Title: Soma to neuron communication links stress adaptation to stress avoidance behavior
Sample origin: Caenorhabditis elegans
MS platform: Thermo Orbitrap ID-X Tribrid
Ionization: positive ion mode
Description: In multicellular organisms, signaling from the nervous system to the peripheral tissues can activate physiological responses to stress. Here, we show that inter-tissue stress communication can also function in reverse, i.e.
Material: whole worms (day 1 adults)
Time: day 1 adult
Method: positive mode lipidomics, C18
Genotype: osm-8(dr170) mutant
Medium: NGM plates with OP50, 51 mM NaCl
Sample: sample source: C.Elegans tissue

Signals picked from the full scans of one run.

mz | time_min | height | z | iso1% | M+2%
291.232 | 1.33 | 1.3e5 | - | - | -
444.332 | 1.33 | 1.1e5 | - | - | -
291.195 | 1.33 | 1.0e5 | - | - | -
319.227 | 1.33 | 8.2e4 | - | - | -
504.280 | 1.36 | 3.1e5 | - | - | -
641.437 | 1.36 | 3.0e5 | - | - | -
255.159 | 1.36 | 2.3e5 | - | - | -
598.382 | 1.36 | 1.8e5 | 2 | 73 | -
430.270 | 1.36 | 1.6e5 | - | - | -
383.205 | 1.36 | 1.1e5 | - | - | -
328.248 | 1.36 | 1.0e5 | - | - | -
343.284 | 1.36 | 9.4e4 | - | - | -
412.306 | 1.36 | 9.3e4 | - | - | -
282.243 | 1.36 | 9.1e4 | - | - | -
312.253 | 1.36 | 8.8e4 | - | - | -
297.242 | 1.38 | 4.0e5 | - | - | -
370.295 | 1.38 | 2.8e5 | - | - | -
266.211 | 1.38 | 2.5e5 | - | - | -
474.249 | 1.38 | 2.0e5 | - | - | -
372.274 | 1.38 | 2.0e5 | - | - | -
611.390 | 1.38 | 1.8e5 | - | - | -
628.296 | 1.38 | 1.8e5 | - | - | -
1026.611 | 1.38 | 1.7e5 | 1 | 64 | -
269.139 | 1.38 | 1.5e5 | - | - | -
263.201 | 1.38 | 1.4e5 | - | - | -
354.300 | 1.38 | 1.4e5 | - | - | -
364.188 | 1.38 | 1.3e5 | - | - | -
636.360 | 1.38 | 1.2e5 | - | - | -
458.311 | 1.38 | 1.0e5 | - | - | -
377.236 | 1.38 | 9.6e4 | - | - | -
262.981 | 1.38 | 8.7e4 | - | - | -
304.300 | 1.41 | 8.2e5 | 1 | 20 | -
358.295 | 1.41 | 1.8e5 | - | - | -
344.243 | 1.41 | 1.6e5 | - | - | -
292.227 | 1.41 | 1.5e5 | - | - | -
457.222 | 1.41 | 1.5e5 | - | - | -
574.301 | 1.41 | 1.5e5 | - | - | -
341.269 | 1.41 | 1.2e5 | - | - | -
876.416 | 1.41 | 1.2e5 | - | - | -
326.269 | 1.41 | 1.1e5 | - | - | -
